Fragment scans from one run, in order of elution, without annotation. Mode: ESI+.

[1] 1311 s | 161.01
(143.996 7)
(137.971 5)
(133.064 15)
(125.986 21)
(120.981 7)
(119.988 2)
(119.960 9)
(119.002 2)
(117.070 6)
(113.964 9)
(105.070 3)
(102.970 30)
(101.950 8)
(101.060 3)
(84.960 100)
(56.965 3)

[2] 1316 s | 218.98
(200.947 2)
(196.012 2)
(195.968 4)
(191.059 26)
(190.962 9)
(178.002 6)
(177.957 6)
(177.007 3)
(174.084 2)
(173.132 2)
(173.048 11)
(172.952 88)
(165.043 2)
(163.946 2)
(161.012 5)
(160.075 3)
(159.091 3)
(154.941 100)
(149.012 3)
(147.033 12)
(141.958 3)
(136.931 23)
(133.017 4)
(131.001 4)
(129.022 2)
(119.085 2)
(112.120 2)
(89.060 6)
(84.960 5)
(70.074 2)
(69.070 4)
(56.965 3)

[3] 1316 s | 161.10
(143.997 7)
(137.971 6)
(133.065 15)
(125.986 22)
(120.981 7)
(119.988 2)
(119.960 9)
(117.070 6)
(102.970 31)
(101.950 7)
(101.060 3)
(84.960 100)
(56.965 3)

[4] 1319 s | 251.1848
(233.189 3)
(232.928 16)
(214.917 20)
(210.950 5)
(204.934 4)
(192.940 3)
(187.916 4)
(187.027 3)
(186.967 3)
(186.922 10)
(177.054 8)
(163.075 7)
(162.098 6)
(161.096 3)
(158.928 3)
(152.047 18)
(150.026 8)
(149.023 100)
(120.057 26)
(117.091 6)
(109.101 2)
(105.034 2)
(101.060 3)
(98.984 3)
(97.992 2)
(95.086 3)
(84.960 6)
(81.070 2)
(60.053 3)
(59.050 79)
(57.071 2)
(57.034 3)

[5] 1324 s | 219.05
(219.054 4)
(201.127 2)
(195.968 5)
(191.059 21)
(190.962 8)
(178.002 3)
(177.957 8)
(177.007 2)
(173.132 3)
(173.048 7)
(172.952 83)
(163.946 3)
(161.012 5)
(154.941 100)
(149.012 2)
(148.020 3)
(147.033 11)
(141.958 4)
(136.931 21)
(133.017 3)
(131.001 3)
(129.022 2)
(119.086 2)
(112.120 2)
(109.101 2)
(90.055 3)
(89.060 5)
(84.960 4)
(81.070 2)
(69.071 4)
(57.071 2)
(56.965 3)

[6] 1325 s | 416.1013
(411.096 23)
(394.088 8)
(393.085 100)
(375.074 30)
(367.104 7)
(349.094 67)
(347.079 22)
(342.889 9)
(334.070 5)
(331.083 27)
(329.068 25)
(324.879 9)
(319.010 5)
(316.062 18)
(313.073 8)
(311.058 6)
(310.894 5)
(303.090 25)
(291.777 6)
(285.079 31)
(267.068 7)
(259.100 41)
(246.272 6)
(241.089 8)
(238.894 7)
(232.928 27)
(214.917 26)
(211.111 6)
(185.132 20)
(172.952 5)
(148.868 7)
(129.055 6)
(120.981 6)
(113.976 7)
(102.971 22)
(84.960 83)

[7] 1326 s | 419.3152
(378.110 4)
(232.928 4)
(214.917 4)
(150.026 5)
(149.023 100)
(85.102 20)
(71.086 38)
(57.071 19)

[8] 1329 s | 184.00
(147.065 3)
(143.997 11)
(141.958 8)
(137.971 5)
(129.054 3)
(127.015 3)
(125.986 40)
(123.117 2)
(123.080 3)
(121.101 2)
(120.981 6)
(119.960 8)
(117.980 2)
(113.964 25)
(111.044 5)
(109.101 2)
(107.086 3)
(105.034 5)
(102.970 28)
(101.950 7)
(99.044 4)
(98.984 8)
(95.086 4)
(93.070 2)
(87.045 2)
(85.029 5)
(84.960 100)
(83.050 7)
(81.070 3)
(69.034 27)

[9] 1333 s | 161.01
(143.996 7)
(143.085 2)
(137.971 6)
(133.065 17)
(125.986 24)
(120.981 8)
(119.988 3)
(119.960 8)
(119.002 3)
(117.070 7)
(113.964 7)
(105.070 2)
(102.970 32)
(101.950 6)
(101.060 3)
(84.960 100)
(56.965 3)

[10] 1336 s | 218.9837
(196.012 2)
(195.968 5)
(191.059 23)
(190.962 9)
(178.002 5)
(177.957 7)
(177.007 4)
(173.132 3)
(173.048 9)
(172.952 86)
(163.947 3)
(161.012 4)
(154.941 100)
(149.012 3)
(148.020 2)
(147.033 11)
(141.958 4)
(136.931 23)
(133.017 3)
(131.001 4)
(119.085 2)
(112.120 3)
(89.060 6)
(84.960 6)
(69.070 3)
(56.965 3)

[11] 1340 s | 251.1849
(233.189 3)
(232.928 14)
(214.917 22)
(210.950 4)
(204.933 4)
(191.179 2)
(187.916 3)
(187.027 4)
(186.967 3)
(186.922 9)
(177.054 7)
(163.075 7)
(162.099 6)
(161.096 4)
(158.927 3)
(152.046 15)
(150.026 8)
(149.023 100)
(120.057 23)
(117.091 8)
(109.101 2)
(105.034 3)
(101.060 3)
(98.984 3)
(95.086 3)
(84.960 6)
(81.070 3)
(60.053 4)
(59.050 99)
(57.034 3)
(56.965 3)

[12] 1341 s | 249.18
(249.184 3)
(231.101 4)
(208.954 2)
(203.106 4)
(202.980 3)
(189.091 4)
(189.024 2)
(184.969 16)
(179.990 3)
(176.119 8)
(166.959 2)
(163.027 3)
(162.099 10)
(161.096 100)
(160.124 10)
(150.067 14)
(145.017 3)
(143.019 2)
(133.101 5)
(129.003 2)
(118.078 22)
(115.075 3)
(84.960 3)
(79.055 3)
(59.050 3)
(56.966 2)

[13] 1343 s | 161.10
(143.996 7)
(137.971 6)
(133.065 13)
(125.986 24)
(120.981 7)
(119.987 2)
(119.960 9)
(117.070 5)
(102.970 30)
(101.950 8)
(101.060 3)
(84.960 100)
(56.965 2)

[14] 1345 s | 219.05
(219.053 5)
(201.126 2)
(196.012 2)
(195.968 5)
(191.059 23)
(190.962 7)
(178.002 5)
(177.957 7)
(173.132 2)
(173.048 8)
(172.952 80)
(163.946 3)
(161.012 6)
(154.941 100)
(147.032 11)
(141.958 4)
(136.931 24)
(133.017 3)
(131.001 3)
(119.085 2)
(112.120 2)
(89.060 5)
(84.960 5)
(70.074 2)
(69.070 4)
(57.071 2)
(56.965 3)

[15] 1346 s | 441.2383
(441.238 26)
(424.232 3)
(423.228 9)
(395.117 7)
(378.110 3)
(377.107 12)
(301.179 3)
(260.172 7)
(259.169 42)
(249.111 5)
(242.162 13)
(241.158 100)
(231.138 3)
(199.111 7)
(190.094 3)
(189.091 29)
(165.066 32)
(123.055 9)

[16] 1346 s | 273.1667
(273.166 100)
(255.173 2)
(255.137 3)
(250.938 8)
(233.069 2)
(232.928 53)
(221.930 3)
(214.917 85)
(208.954 5)
(205.074 2)
(204.933 10)
(190.944 3)
(186.922 24)
(176.938 3)
(172.952 2)
(158.927 6)
(154.941 2)
(152.078 2)
(151.075 13)
(123.080 5)
(107.086 2)
(102.970 2)
(95.086 3)
(86.060 9)
(84.960 8)
(81.070 3)

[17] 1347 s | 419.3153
(378.110 4)
(232.928 2)
(214.917 3)
(150.026 7)
(149.023 100)
(85.102 19)
(71.086 35)
(57.071 19)

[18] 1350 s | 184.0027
(147.065 3)
(143.996 11)
(141.958 8)
(137.971 5)
(129.054 3)
(127.015 3)
(125.986 40)
(123.117 2)
(123.080 2)
(121.101 3)
(120.981 7)
(119.960 8)
(117.980 3)
(113.964 27)
(111.044 4)
(109.101 3)
(107.086 2)
(105.034 6)
(102.970 28)
(101.950 7)
(99.044 4)
(98.984 9)
(95.086 4)
(93.070 2)
(87.044 2)
(85.029 5)
(84.960 100)
(83.050 7)
(81.070 4)
(69.034 26)

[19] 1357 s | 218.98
(196.012 2)
(195.968 4)
(191.059 22)
(190.962 7)
(178.002 4)
(177.957 7)
(177.007 3)
(174.084 2)
(173.132 3)
(173.048 9)
(172.952 82)
(163.947 2)
(161.012 5)
(154.941 100)
(149.012 4)
(148.020 2)
(147.033 9)
(141.958 4)
(136.931 25)
(133.017 3)
(131.001 4)
(119.085 2)
(112.120 2)
(89.060 5)
(84.960 4)
(70.074 2)
(69.070 4)
(56.966 3)

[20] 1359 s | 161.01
(143.997 7)
(137.971 4)
(133.065 14)
(125.986 22)
(120.981 7)
(119.988 2)
(119.960 8)
(119.002 3)
(117.070 5)
(113.964 7)
(102.970 29)
(101.950 7)
(101.060 3)
(100.991 2)
(84.960 100)
(56.965 4)

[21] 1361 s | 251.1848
(233.190 3)
(232.928 11)
(214.917 16)
(210.950 4)
(204.934 3)
(191.179 2)
(187.916 3)
(187.027 4)
(186.967 3)
(186.922 6)
(177.054 8)
(163.075 5)
(162.099 6)
(161.096 4)
(158.928 2)
(152.047 13)
(150.026 7)
(149.023 92)
(120.057 19)
(117.091 7)
(105.034 2)
(101.060 4)
(98.984 3)
(97.992 2)
(95.086 3)
(84.960 5)
(81.070 2)
(60.053 4)
(59.050 100)
(57.034 3)
(56.965 2)

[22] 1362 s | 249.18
(231.101 5)
(208.954 3)
(203.106 5)
(202.980 4)
(189.091 4)
(189.024 2)
(185.970 2)
(184.969 18)
(179.990 5)
(176.119 8)
(166.959 3)
(163.027 2)
(162.099 10)
(161.096 100)
(160.124 12)
(150.067 14)
(145.017 3)
(133.101 4)
(133.065 2)
(119.081 2)
(118.078 23)
(115.075 4)
(97.065 2)
(84.960 3)
(79.055 3)
(59.050 4)

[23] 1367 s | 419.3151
(396.120 2)
(378.110 3)
(232.928 4)
(214.917 6)
(150.026 8)
(149.023 100)
(85.102 20)
(71.086 36)
(57.071 16)

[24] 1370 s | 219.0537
(219.054 6)
(195.968 4)
(191.059 25)
(190.962 9)
(178.002 3)
(177.957 6)
(177.007 3)
(173.132 3)
(173.048 10)
(172.952 83)
(165.043 2)
(163.947 2)
(161.012 6)
(154.941 100)
(149.012 3)
(147.033 11)
(141.959 3)
(136.931 23)
(133.017 4)
(131.001 3)
(129.022 2)
(112.120 2)
(90.055 2)
(89.060 6)
(84.960 5)
(70.074 2)
(69.070 3)
(57.071 2)
(56.966 3)

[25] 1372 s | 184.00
(147.065 2)
(143.996 12)
(141.958 7)
(137.971 4)
(131.974 2)
(129.054 3)
(127.015 2)
(125.986 41)
(123.117 2)
(123.080 2)
(121.101 2)
(120.981 6)
(119.960 7)
(113.964 23)
(111.044 3)
(109.101 2)
(107.086 2)
(105.034 5)
(102.970 28)
(101.950 6)
(99.044 3)
(98.984 8)
(95.086 3)
(93.070 2)
(85.029 4)
(84.960 100)
(83.050 5)
(81.070 3)
(69.034 20)

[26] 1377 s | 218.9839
(195.968 5)
(191.059 21)
(190.962 8)
(178.002 5)
(177.957 7)
(177.007 3)
(173.132 3)
(173.048 7)
(172.952 83)
(161.012 5)
(156.074 2)
(154.941 100)
(149.012 3)
(147.032 9)
(145.101 2)
(141.958 3)
(136.931 23)
(133.017 4)
(131.001 4)
(129.022 2)
(119.085 2)
(112.120 2)
(89.060 7)
(84.960 4)
(70.074 2)
(69.070 4)
(56.966 3)

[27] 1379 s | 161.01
(143.997 7)
(137.971 5)
(133.065 17)
(125.986 21)
(120.981 8)
(119.988 3)
(119.960 7)
(119.002 3)
(117.070 7)
(113.964 7)
(105.070 3)
(102.970 31)
(101.950 6)
(101.060 4)
(84.960 100)
(56.966 4)

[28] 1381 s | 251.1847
(233.189 2)
(232.928 11)
(214.917 16)
(210.950 4)
(204.933 3)
(191.179 2)
(187.916 3)
(187.027 2)
(186.967 2)
(186.922 6)
(177.054 6)
(163.075 5)
(162.098 4)
(161.096 3)
(152.046 11)
(150.026 5)
(149.023 71)
(120.057 15)
(117.091 8)
(101.060 3)
(95.086 2)
(84.960 5)
(81.070 2)
(60.053 3)
(59.050 100)
(57.034 3)

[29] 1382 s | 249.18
(231.101 6)
(208.955 4)
(203.106 4)
(202.980 4)
(189.091 4)
(189.024 2)
(184.969 17)
(179.990 4)
(176.119 9)
(166.959 3)
(163.028 2)
(162.099 12)
(161.096 100)
(160.124 11)
(150.067 13)
(145.017 3)
(133.101 4)
(133.065 2)
(129.003 3)
(118.078 24)
(115.075 4)
(97.065 3)
(84.960 3)
(79.055 2)
(59.050 5)

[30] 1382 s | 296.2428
(283.029 2)
(281.050 9)
(256.262 3)
(251.185 8)
(250.938 10)
(232.928 56)
(214.917 100)
(210.897 3)
(204.933 9)
(186.922 19)
(158.996 2)
(158.927 6)
(154.941 2)
(149.023 5)
(117.091 11)
(102.970 2)
(84.960 6)
(59.050 54)

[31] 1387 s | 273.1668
(273.167 100)
(255.173 2)
(250.938 5)
(249.925 1)
(233.069 1)
(232.928 31)
(227.106 1)
(221.930 2)
(214.917 50)
(208.954 3)
(208.918 1)
(205.074 1)
(204.934 6)
(190.944 2)
(186.922 13)
(176.938 1)
(172.952 1)
(158.927 4)
(157.049 1)
(154.941 1)
(152.078 2)
(151.075 7)
(149.059 2)
(123.080 3)
(107.086 1)
(105.070 1)
(102.970 1)
(95.086 2)
(86.060 6)
(84.960 5)
(81.070 2)

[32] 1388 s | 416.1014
(411.096 28)
(394.089 9)
(393.085 100)
(383.901 5)
(375.073 42)
(367.105 20)
(365.090 7)
(350.097 6)
(349.094 71)
(347.079 18)
(342.889 7)
(331.084 41)
(330.072 7)
(329.068 29)
(317.063 6)
(316.061 19)
(313.074 10)
(303.090 21)
(287.095 6)
(285.080 47)
(277.111 17)
(272.071 7)
(267.069 9)
(259.100 37)
(241.090 7)
(232.928 9)
(229.122 5)
(214.917 28)
(211.111 17)
(185.132 20)
(120.981 6)
(113.978 8)
(102.971 38)
(84.960 96)
(72.945 6)
(71.086 6)

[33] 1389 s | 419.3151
(378.110 4)
(232.928 3)
(214.917 3)
(150.026 6)
(149.023 100)
(85.102 16)
(71.086 37)
(57.071 18)

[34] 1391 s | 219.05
(219.054 4)
(195.968 5)
(191.059 18)
(190.962 9)
(178.002 3)
(177.957 7)
(177.007 2)
(173.132 3)
(173.048 8)
(172.952 83)
(163.947 2)
(161.012 4)
(154.941 100)
(149.012 2)
(148.020 2)
(147.033 8)
(141.958 4)
(136.931 24)
(133.017 3)
(131.001 3)
(119.086 2)
(89.060 7)
(84.960 4)
(69.070 3)
(56.966 3)

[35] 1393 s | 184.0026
(147.065 3)
(143.996 12)
(141.958 6)
(137.971 4)
(129.054 2)
(127.015 2)
(125.986 40)
(123.117 2)
(123.080 2)
(121.101 2)
(120.981 6)
(119.960 8)
(113.964 22)
(111.044 4)
(109.101 2)
(107.086 2)
(105.034 5)
(102.970 29)
(101.950 6)
(99.044 4)
(98.984 8)
(95.086 3)
(86.024 3)
(85.029 4)
(84.960 100)
(83.050 6)
(81.070 3)
(69.034 21)

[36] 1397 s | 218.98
(195.968 5)
(191.059 19)
(190.962 8)
(178.002 4)
(177.957 7)
(177.007 5)
(173.132 3)
(173.048 8)
(172.952 82)
(163.947 3)
(161.012 5)
(154.941 100)
(149.012 4)
(147.032 7)
(145.101 2)
(141.958 3)
(136.931 25)
(133.017 3)
(131.001 4)
(119.085 2)
(112.120 2)
(89.060 7)
(84.960 4)
(70.074 2)
(69.070 5)
(57.071 3)
(56.966 2)

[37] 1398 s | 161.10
(143.997 7)
(137.971 4)
(133.065 15)
(125.986 23)
(120.981 7)
(119.988 2)
(119.960 6)
(119.002 2)
(117.070 6)
(102.970 29)
(101.950 4)
(101.060 3)
(84.960 100)
(56.966 3)

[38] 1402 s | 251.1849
(232.928 9)
(214.917 13)
(210.950 3)
(204.933 3)
(187.916 3)
(187.027 3)
(186.922 5)
(177.054 6)
(163.075 4)
(162.099 4)
(161.096 2)
(152.046 10)
(150.026 5)
(149.023 68)
(120.057 16)
(117.091 6)
(101.060 3)
(98.984 2)
(95.086 2)
(84.960 4)
(60.053 3)
(59.050 100)
(57.034 3)

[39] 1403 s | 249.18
(231.101 6)
(203.106 5)
(202.980 4)
(189.091 3)
(184.969 18)
(179.990 3)
(176.119 8)
(166.959 4)
(163.027 2)
(162.099 11)
(161.096 100)
(160.124 11)
(156.974 2)
(150.067 13)
(145.017 2)
(133.101 5)
(133.064 2)
(129.003 2)
(118.078 21)
(115.075 5)
(97.065 3)
(84.960 2)
(79.055 3)
(59.050 5)

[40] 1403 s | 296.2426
(281.050 8)
(256.263 3)
(251.185 8)
(250.938 10)
(232.928 62)
(214.917 100)
(204.933 9)
(186.922 22)
(176.938 2)
(175.132 2)
(158.927 6)
(149.023 4)
(117.091 12)
(95.086 3)
(84.960 5)
(81.070 2)
(59.050 57)

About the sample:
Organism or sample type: Aspergillus wentii
MS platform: Q Exactive
Project: FAC-MS A terreus
Keywords: FAC-MS
